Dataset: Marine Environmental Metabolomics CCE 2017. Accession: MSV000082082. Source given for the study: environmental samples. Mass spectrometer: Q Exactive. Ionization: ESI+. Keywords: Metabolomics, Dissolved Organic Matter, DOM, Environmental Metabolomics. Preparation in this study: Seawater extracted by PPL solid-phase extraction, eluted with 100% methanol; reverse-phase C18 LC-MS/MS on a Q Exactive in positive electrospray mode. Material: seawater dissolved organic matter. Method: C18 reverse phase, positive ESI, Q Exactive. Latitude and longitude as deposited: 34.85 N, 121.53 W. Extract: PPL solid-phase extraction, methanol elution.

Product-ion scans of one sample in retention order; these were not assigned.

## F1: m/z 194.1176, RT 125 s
mass/charge: 100.112 107.049 131.049 134.096 135.044 147.117 148.076 148.112 149.060 149.072 162.055 166.086 170.974 176.071 176.107 194.118
rel. int.: 21 21 10 10 356 27 19 154 9 11 11 23 16 42 135 999

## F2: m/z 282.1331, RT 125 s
mass/charge: 94.065 105.070 107.086 131.085 132.081 149.096 151.076 160.076 176.107 178.086 191.107 194.118 206.081 218.118 222.113 224.092 236.128 240.123 246.132 264.084 264.119 282.134
rel. int.: 19 27 22 19 18 93 102 28 21 131 65 110 19 29 33 137 279 57 23 20 26 999

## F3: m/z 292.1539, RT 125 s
mass/charge: 96.081 110.096 119.086 162.092 175.087 176.143 186.091 190.123 228.102 228.138 232.134 246.113 246.149 247.107 248.165 256.133 274.111 274.144 274.178 275.104 275.140 292.155
rel. int.: 48 17 7 8 7 7 7 7 7 8 10 20 16 7 8 22 33 141 9 8 9 999

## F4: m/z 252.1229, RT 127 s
mass/charge: 152.071 160.076 162.092 164.144 178.086 188.107 190.086 192.102 206.081 206.117 206.154 216.102 234.079 234.113 234.151 252.124
rel. int.: 60 29 33 27 468 38 27 38 74 62 48 35 87 999 36 844

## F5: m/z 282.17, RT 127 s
mass/charge: 94.065 105.070 107.086 132.081 136.062 149.096 151.076 160.076 176.107 178.086 191.107 194.118 206.082 218.119 222.113 224.092 236.128 240.123 246.132 264.085 264.123 282.170
rel. int.: 36 42 45 37 38 167 192 59 40 249 104 220 35 47 61 257 545 119 48 41 59 999

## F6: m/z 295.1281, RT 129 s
mass/charge: 124.076 138.092 157.103 161.096 175.075 189.091 203.106 231.112 232.097 233.093 233.129 234.112 235.108 249.086 249.124 251.139 259.108 277.081 277.118 277.153 278.102 295.129
rel. int.: 29 25 30 28 31 31 21 50 33 40 85 29 31 27 66 34 85 32 313 32 56 999

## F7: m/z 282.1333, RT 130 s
mass/charge: 93.070 107.085 132.081 136.062 149.096 151.076 160.076 176.107 178.086 191.107 194.118 218.118 222.111 222.149 224.092 236.092 236.128 240.124 264.085 264.120 264.159 282.134
rel. int.: 20 23 25 66 80 95 27 25 128 53 108 25 33 23 126 23 271 65 50 42 31 999

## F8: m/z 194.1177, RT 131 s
mass/charge: 80.050 107.050 124.051 135.044 148.076 148.112 149.060 152.071 162.092 166.086 170.973 176.071 176.107 194.118
rel. int.: 21 22 16 355 13 122 13 9 12 17 18 26 130 999

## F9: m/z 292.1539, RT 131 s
mass/charge: 83.073 96.081 110.096 119.085 175.088 176.143 191.071 228.139 246.110 246.150 256.133 274.111 274.144 275.104 275.140 292.155
rel. int.: 11 73 29 16 8 10 10 23 7 12 29 24 201 10 12 999

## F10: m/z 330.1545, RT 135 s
mass/charge: 93.070 95.086 107.086 119.086 121.101 130.050 147.080 148.061 152.071 174.128 175.112 200.092 202.123 203.107 220.134 230.118 248.128 266.139 276.123 294.133 312.144 330.152
rel. int.: 74 65 75 144 80 93 101 270 112 67 64 189 271 91 205 154 712 742 201 454 999 425

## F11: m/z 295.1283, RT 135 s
mass/charge: 105.070 157.104 161.097 162.091 179.056 189.091 203.070 231.116 232.097 233.129 234.112 235.110 249.123 250.109 251.139 259.107 260.092 277.080 277.118 277.153 278.103 295.129
rel. int.: 33 34 37 27 33 42 31 127 42 120 38 23 104 45 33 71 40 60 442 57 50 999

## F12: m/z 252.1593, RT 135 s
mass/charge: 94.065 95.086 138.055 140.071 148.112 188.108 190.123 192.101 206.080 206.116 206.154 216.067 216.102 234.041 234.078 234.113 234.146 235.108 252.160
rel. int.: 72 17 19 27 17 19 12 35 33 41 47 17 24 17 53 562 34 22 999

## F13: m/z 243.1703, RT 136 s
mass/charge: 100.112 109.065 114.091 122.060 124.076 131.118 158.081 175.108 179.071 197.076 199.181 243.170
rel. int.: 339 29 999 35 62 487 73 158 21 24 81 179

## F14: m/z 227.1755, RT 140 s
mass/charge: 79.054 95.049 96.081 97.065 113.107 114.091 115.075 121.065 135.081 163.076 167.070 181.086 209.080 209.132 209.165 227.176
rel. int.: 18 5 190 11 40 139 12 7 7 10 10 8 6 6 207 999

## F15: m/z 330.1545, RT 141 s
mass/charge: 84.046 91.055 93.071 95.087 102.055 107.086 119.086 130.050 147.081 148.061 152.071 200.092 202.123 203.107 220.134 230.118 248.128 266.139 276.122 294.133 312.144 330.153
rel. int.: 127 76 126 90 93 84 257 215 180 526 111 207 316 105 239 166 754 813 196 523 999 519

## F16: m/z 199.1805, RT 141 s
mass/charge: 114.091 125.003 131.118 199.181
rel. int.: 999 24 668 170

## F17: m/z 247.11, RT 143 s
mass/charge: 79.055 145.101 157.101 159.117 174.079 175.087 201.102 201.127 203.119 215.049 229.064 229.098 229.131 247.108
rel. int.: 19 14 13 16 50 13 68 14 27 34 54 457 32 999

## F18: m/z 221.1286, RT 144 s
mass/charge: 105.070 146.084 147.080 160.100 161.096 163.087 164.095 175.050 175.074 175.087 175.123 177.066 177.102 177.139 179.081 188.094 193.061 193.135 203.046 203.081 203.118 221.129
rel. int.: 10 39 9 11 12 21 25 10 12 9 123 12 9 11 8 14 31 21 15 10 305 999

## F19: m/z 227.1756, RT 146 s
mass/charge: 79.054 91.054 93.070 95.086 96.081 97.065 107.086 113.107 114.092 115.075 121.065 124.076 135.081 138.091 149.061 163.075 167.070 181.086 191.070 209.130 209.165 227.176
rel. int.: 28 6 11 6 191 14 13 32 144 11 15 6 16 12 8 26 22 15 12 12 195 999

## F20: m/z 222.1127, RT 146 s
mass/charge: 119.049 135.044 147.068 148.075 148.112 160.076 161.084 176.071 176.107 178.123 178.159 189.079 194.081 194.117 204.066 204.102 204.139 222.113
rel. int.: 18 34 81 35 19 24 70 20 469 37 23 19 20 18 46 611 38 999

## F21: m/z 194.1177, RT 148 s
mass/charge: 95.049 107.049 134.097 135.044 148.076 148.112 149.060 149.070 162.091 166.086 166.123 170.973 176.070 176.083 176.107 176.144 181.074 194.118
rel. int.: 11 21 13 331 17 19 21 7 46 32 12 14 46 10 75 12 23 999

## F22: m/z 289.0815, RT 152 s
mass/charge: 88.076 137.107 155.118 181.098 184.076 188.071 227.082 243.112 245.093 271.071 289.083
rel. int.: 24 27 151 23 89 53 166 33 24 999 997

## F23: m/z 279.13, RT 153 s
mass/charge: 119.086 145.101 159.081 161.096 163.087 173.096 188.094 191.107 203.118 216.102 217.099 217.134 229.097 233.130 234.112 235.072 235.144 243.113 247.108 261.087 261.123 262.108
rel. int.: 33 38 35 32 169 37 123 34 38 56 65 108 197 239 33 33 71 53 999 123 521 82

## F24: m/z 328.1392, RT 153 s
mass/charge: 145.101 147.080 159.081 173.096 177.091 200.107 201.091 203.107 218.117 219.102 236.129 246.112 264.086 264.123 274.108 282.098 282.134 292.082 292.118 310.092 310.129 328.143
rel. int.: 114 131 147 589 111 181 272 172 138 199 117 250 161 435 110 127 108 146 400 254 999 549

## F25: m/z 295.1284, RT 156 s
mass/charge: 86.097 119.086 120.081 145.101 161.096 188.108 189.089 190.087 231.112 232.097 233.131 234.113 249.123 250.107 251.140 259.107 260.092 277.081 277.118 277.154 278.102 295.129
rel. int.: 85 59 55 49 50 52 62 50 112 74 74 51 131 62 48 74 52 70 489 118 76 999

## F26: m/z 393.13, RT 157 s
mass/charge: 239.083 239.106 251.081 253.097 257.095 269.090 273.112 283.100 285.121 301.111 311.101 313.118 327.098 329.112 331.126 347.121 347.157 349.178 357.106 375.116 375.156 393.125
rel. int.: 51 54 57 33 102 95 32 77 69 61 366 127 279 803 72 144 33 33 594 999 142 495

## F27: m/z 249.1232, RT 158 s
mass/charge: 119.086 127.075 157.101 160.076 161.080 161.096 171.059 175.075 178.106 188.094 203.082 203.118 204.102 213.067 217.099 221.129 231.076 231.114 231.148 232.097 232.133 249.124
rel. int.: 21 313 20 32 39 21 27 18 22 19 30 68 27 30 17 27 64 442 41 20 17 999

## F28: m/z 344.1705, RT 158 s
mass/charge: 80.050 126.055 166.086 170.045 174.128 190.123 202.123 206.118 212.055 212.091 220.134 230.117 262.144 276.123 280.154 290.140 308.113 308.149 309.097 326.123 326.160 327.109
rel. int.: 98 137 220 124 127 101 758 236 154 143 132 156 873 102 696 117 154 534 126 183 999 105

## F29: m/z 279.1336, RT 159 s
mass/charge: 124.076 131.086 145.101 159.081 163.087 173.096 191.083 215.106 217.134 219.114 233.093 233.132 234.113 235.145 243.115 244.097 247.108 261.087 261.123 261.160 262.108 279.135
rel. int.: 15 15 20 15 162 16 12 12 70 19 12 36 18 19 35 17 60 44 218 20 21 999

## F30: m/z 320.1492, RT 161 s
mass/charge: 96.081 202.123 202.159 230.118 230.154 240.139 246.149 248.129 256.135 258.149 274.110 274.146 275.141 276.160 276.194 284.165 302.107 302.141 302.176 303.102 303.135 320.150
rel. int.: 21 64 37 21 433 45 39 16 20 192 20 21 11 72 11 22 29 68 42 13 17 999

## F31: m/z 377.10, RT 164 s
mass/charge: 199.087 227.083 243.077 245.093 253.061 259.072 269.092 271.071 273.088 281.056 285.113 297.086 299.066 313.078 313.111 315.096 331.089 331.126 341.075 359.085 359.123 359.161
rel. int.: 32 50 138 81 41 36 50 681 46 172 34 58 999 51 30 35 32 47 60 105 106 56

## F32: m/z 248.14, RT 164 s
mass/charge: 132.045 132.081 159.092 160.076 177.102 188.070 201.102 219.113 230.129 231.113 248.139
rel. int.: 24 32 252 999 524 27 103 124 82 41 498

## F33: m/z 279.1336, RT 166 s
mass/charge: 119.086 122.071 124.076 137.097 145.101 159.081 165.114 173.096 215.119 216.103 217.134 218.118 233.129 234.112 235.145 243.114 247.108 261.088 261.124 261.159 262.106 279.136
rel. int.: 20 25 33 27 22 26 20 22 20 29 27 20 37 30 42 52 170 29 306 46 39 999

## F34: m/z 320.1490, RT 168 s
mass/charge: 96.081 168.102 190.123 202.123 202.159 230.118 230.154 240.139 246.149 248.128 256.133 258.149 274.111 274.145 276.159 302.112 302.147 302.176 320.150
rel. int.: 28 15 14 74 35 20 638 47 78 20 28 242 14 13 98 57 33 15 999

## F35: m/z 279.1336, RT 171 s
mass/charge: 119.086 124.076 137.096 145.065 173.096 188.108 190.123 215.119 216.101 217.134 219.114 233.092 233.132 234.113 235.144 243.112 247.108 261.087 261.124 261.160 262.108 279.134
rel. int.: 24 25 45 22 30 22 26 25 27 22 27 23 62 29 35 63 25 41 395 33 36 999

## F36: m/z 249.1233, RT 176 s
mass/charge: 188.095 203.120 204.102 216.090 231.113 231.151 249.124
rel. int.: 41 63 21 70 999 30 756

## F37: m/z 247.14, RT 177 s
mass/charge: 85.029 105.070 118.065 144.081 145.102 146.060 157.076 157.101 159.081 170.061 173.096 188.071 201.091 202.086 202.123 203.118 211.123 229.062 229.100 229.136
rel. int.: 22 21 45 70 24 426 23 22 25 21 28 999 24 23 25 26 22 27 72 61

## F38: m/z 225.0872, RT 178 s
mass/charge: 133.076 147.055 161.071 163.033 165.066 179.082 180.089 181.076 189.066 207.077 207.113 225.087
rel. int.: 63 22 189 86 22 199 47 43 31 623 21 999

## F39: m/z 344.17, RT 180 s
mass/charge: 84.045 93.070 116.071 119.086 130.050 147.081 162.076 202.123 203.107 206.117 214.107 220.133 230.118 248.128 262.144 266.138 276.123 280.154 308.113 308.149 326.160 344.168
rel. int.: 78 100 150 254 127 113 424 385 90 104 167 130 94 208 268 228 104 533 90 180 999 212

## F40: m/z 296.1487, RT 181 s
mass/charge: 99.044 105.070 121.084 132.081 133.065 149.096 160.076 165.091 178.086 190.122 191.107 192.102 208.133 223.133 232.134 238.107 250.144 254.139 278.103 278.140 278.176 296.149
rel. int.: 29 48 32 48 33 177 34 198 51 38 109 107 117 35 33 122 273 36 54 42 35 999

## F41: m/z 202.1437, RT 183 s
mass/charge: 79.054 81.070 86.097 87.044 93.070 95.086 107.086 109.101 121.065 121.101 123.117 125.060 131.086 137.096 139.112 142.123 148.112 149.096 166.123 167.107 184.133 202.144
rel. int.: 129 443 89 89 370 226 164 151 100 917 337 141 191 153 109 85 399 572 532 332 509 999

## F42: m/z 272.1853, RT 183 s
mass/charge: 81.070 91.054 93.070 95.085 100.076 114.091 119.086 121.065 140.107 142.123 146.092 147.081 154.123 172.133 208.097 210.185 218.154 226.107 236.165 254.105 254.175 272.186
rel. int.: 23 20 31 20 60 36 21 57 94 29 45 18 120 144 40 43 29 21 84 41 436 999

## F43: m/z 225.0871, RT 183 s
mass/charge: 121.076 124.076 133.076 134.084 145.076 147.055 161.071 163.087 164.071 179.082 180.089 181.076 181.098 189.066 207.077 207.114 225.087
rel. int.: 8 9 32 9 9 17 174 5 27 145 50 12 7 29 258 11 999

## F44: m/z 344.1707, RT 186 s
mass/charge: 80.051 108.083 166.086 174.128 175.112 202.123 203.107 206.117 214.107 220.133 230.118 234.149 235.133 248.128 262.144 266.138 276.123 280.154 294.133 308.149 326.160 344.171
rel. int.: 39 45 53 50 61 359 62 96 145 130 100 39 39 182 271 201 78 493 40 194 999 306

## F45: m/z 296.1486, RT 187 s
mass/charge: 105.070 107.086 132.081 133.065 149.096 160.076 165.091 176.107 178.086 190.123 191.107 192.102 208.133 222.113 223.133 232.133 238.107 250.144 254.139 278.103 278.140 296.149
rel. int.: 41 23 51 29 144 42 173 22 34 38 98 105 106 23 34 35 100 293 41 24 23 999

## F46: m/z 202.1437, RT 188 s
mass/charge: 79.054 81.070 86.097 87.044 93.070 95.086 107.086 109.101 121.065 121.101 123.117 125.060 131.086 137.096 139.112 148.112 149.096 166.123 167.107 174.091 184.133 202.144
rel. int.: 105 422 121 66 329 231 141 122 87 810 327 115 193 137 106 383 520 578 315 314 546 999

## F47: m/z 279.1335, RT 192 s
mass/charge: 147.092 203.118 233.132 247.108 261.123 279.134
rel. int.: 999 84 29 186 51 238

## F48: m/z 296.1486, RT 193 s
mass/charge: 80.050 105.070 111.081 132.081 133.065 149.096 160.076 165.091 172.112 178.086 190.123 191.107 192.102 208.133 222.113 223.133 232.134 238.108 250.107 250.144 254.139 296.149
rel. int.: 22 37 21 50 24 120 55 139 23 30 45 76 115 91 22 30 38 73 25 284 49 999

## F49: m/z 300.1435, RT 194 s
mass/charge: 94.065 107.086 109.101 135.080 145.101 147.117 159.081 173.096 186.076 190.123 191.107 200.107 201.091 208.097 208.133 218.118 219.102 236.128 254.139 264.123 282.133 300.144
rel. int.: 45 51 79 51 63 60 46 107 42 154 49 48 75 57 116 209 42 999 204 122 180 172

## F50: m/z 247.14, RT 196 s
mass/charge: 85.030 145.102 157.102 159.081 173.097 174.116 186.116 187.124 200.131 201.068 201.091 201.139 202.124 203.118 203.156 211.123 219.078 219.150 229.064 229.097 229.134
rel. int.: 21 23 22 26 33 27 28 22 20 39 30 271 31 21 39 29 50 53 52 47 999

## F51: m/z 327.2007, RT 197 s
mass/charge: 89.060 173.096 175.076 177.091 189.091 203.070 203.106 217.086 217.121 219.101 235.096 245.080 245.117 263.090 264.123 281.098 291.087 291.121 309.098 309.142 310.127 327.199
rel. int.: 294 297 290 260 350 266 216 452 235 271 271 309 349 501 230 255 343 350 380 418 278 999

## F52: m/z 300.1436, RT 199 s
mass/charge: 107.086 109.101 135.081 145.101 147.117 159.081 163.112 173.096 190.123 191.107 200.107 201.091 208.097 208.133 218.118 219.101 236.094 236.128 254.139 264.123 282.098 282.133
rel. int.: 53 67 65 64 52 55 46 92 140 67 51 67 77 102 211 43 60 999 207 137 61 245

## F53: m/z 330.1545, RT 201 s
mass/charge: 75.044 81.070 82.029 91.054 93.070 95.049 100.039 111.081 118.050 121.101 139.112 146.045 149.096 164.055 167.107
rel. int.: 122 29 54 46 679 24 527 107 140 466 31 286 39 999 20

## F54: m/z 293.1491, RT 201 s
mass/charge: 124.076 136.076 138.055 138.091 150.092 162.092 187.112 202.124 229.136 230.118 233.129 234.112 247.099 247.146 248.128 257.127 258.113 261.124 275.103 275.139 276.122 293.150
rel. int.: 49 37 54 89 83 40 38 41 85 52 71 34 34 77 39 56 107 64 97 614 120 999

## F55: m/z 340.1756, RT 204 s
mass/charge: 93.070 102.055 119.086 124.075 145.102 171.081 185.096 189.091 203.106 210.150 231.102 258.115 276.125 282.169 294.135 294.171 304.120 304.156 322.093 322.130 322.166 340.177
rel. int.: 22 371 17 15 16 18 17 14 16 24 22 15 22 13 23 21 22 14 28 49 27 999

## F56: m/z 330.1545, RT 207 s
mass/charge: 75.044 82.029 91.054 93.070 95.049 100.039 111.081 118.050 121.101 139.112 146.045 149.096 164.055 330.158
rel. int.: 110 45 34 576 22 436 86 118 403 31 254 38 999 76

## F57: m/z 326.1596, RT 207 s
mass/charge: 88.039 94.065 95.086 102.055 119.086 126.055 140.071 166.086 186.076 191.107 212.092 216.139 234.113 234.149 258.133 262.106 262.144 280.120 280.154 308.113 308.149 326.160
rel. int.: 205 91 101 33 37 55 91 50 49 42 45 55 38 78 34 39 56 51 939 98 107 999

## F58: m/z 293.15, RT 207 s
mass/charge: 124.076 131.086 157.102 159.080 159.117 162.092 173.096 175.099 178.110 187.076 187.112 233.130 247.098 247.144 248.128 249.160 257.127 261.124 275.101 275.139 276.123 293.150
rel. int.: 26 26 29 28 31 26 31 36 34 31 31 34 28 87 91 63 40 71 51 309 46 999

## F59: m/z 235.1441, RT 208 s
mass/charge: 146.084 175.123 188.094 189.090 190.123 203.118 217.134 235.144
rel. int.: 39 43 32 22 33 999 264 634

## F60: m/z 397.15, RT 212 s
mass/charge: 213.091 215.107 227.107 231.102 243.101 245.117 259.096 269.117 273.112 287.092 287.127 297.112 315.085 315.123 333.097 333.135 343.119 351.146 361.130 379.103 379.146 397.149
rel. int.: 396 366 439 377 421 386 418 420 505 442 684 427 429 710 638 772 550 466 879 521 932 999

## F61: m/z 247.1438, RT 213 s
mass/charge: 157.103 159.118 173.096 186.115 201.091 201.139 203.155 214.110 229.061 229.097 229.134 247.144
rel. int.: 11 10 14 28 13 119 20 12 11 14 472 999

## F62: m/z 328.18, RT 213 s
mass/charge: 94.065 108.081 163.076 164.070 178.086 186.149 191.107 192.102 208.119 218.118 220.097 224.092 238.108 250.129 264.123 265.105 292.119 293.103 296.149 310.123 310.155 311.109
rel. int.: 44 184 51 48 210 48 52 139 66 112 49 422 999 180 330 65 83 52 769 53 151 52

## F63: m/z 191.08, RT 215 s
mass/charge: 105.070 117.070 119.086 130.065 131.086 139.982 145.065 145.101 146.080 147.055 149.096 163.075 163.112 167.977 173.071 173.090 191.082
rel. int.: 23 31 30 27 35 22 33 81 33 423 29 31 24 22 999 434 979
